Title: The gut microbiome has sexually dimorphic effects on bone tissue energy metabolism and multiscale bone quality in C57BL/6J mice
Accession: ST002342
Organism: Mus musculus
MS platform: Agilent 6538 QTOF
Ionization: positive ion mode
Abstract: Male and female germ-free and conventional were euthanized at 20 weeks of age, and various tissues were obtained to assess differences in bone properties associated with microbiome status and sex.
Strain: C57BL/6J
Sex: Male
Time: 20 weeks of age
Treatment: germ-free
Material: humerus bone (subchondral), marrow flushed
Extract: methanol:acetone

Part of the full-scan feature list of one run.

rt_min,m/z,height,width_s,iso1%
10.82,156.887,9.1e3,264,-
10.86,136.927,1.3e4,458,-
11.79,100.956,8.0e3,148,-
13.38,109.943,2.8e4,11,-
13.65,109.940,2.9e4,69,-
14.38,132.003,7.7e3,60,-
14.61,131.999,7.7e3,30,-
14.95,131.999,9.2e3,23,-
15.08,109.943,2.5e4,14,-
15.08,132.003,1.0e4,25,-
16.31,131.999,1.2e4,75,-
16.51,109.940,3.1e4,109,8
16.74,131.999,1.5e4,19,-
17.44,113.006,1.1e4,289,-
17.65,131.999,1.8e4,35,-
17.99,132.003,2.0e4,26,6
18.40,194.932,1.0e4,301,-
18.42,131.999,2.2e4,67,-
18.47,106.001,6.9e4,429,-
18.78,120.968,8.7e3,214,-
18.83,123.962,7.6e3,180,-
18.90,140.956,9.9e3,264,-
18.90,131.927,7.4e3,210,-
18.94,100.932,8.3e3,37,-
18.97,104.005,3.1e4,283,-
18.97,113.961,1.6e4,191,-
19.03,115.956,9.5e3,184,-
19.06,122.961,1.0e5,218,-
19.06,141.957,9.1e3,170,15
19.10,109.940,9.7e4,217,-
19.10,112.954,1.2e4,198,-
19.22,107.947,8.1e3,203,-
19.37,132.003,1.9e4,14,-
19.37,100.953,7.4e3,128,-
19.51,131.999,1.8e4,12,-
19.76,132.003,1.9e4,10,-
19.92,131.999,1.8e4,59,-
20.15,100.953,7.3e3,56,-
21.17,100.953,7.3e3,40,-
21.92,164.925,8.9e3,35,-
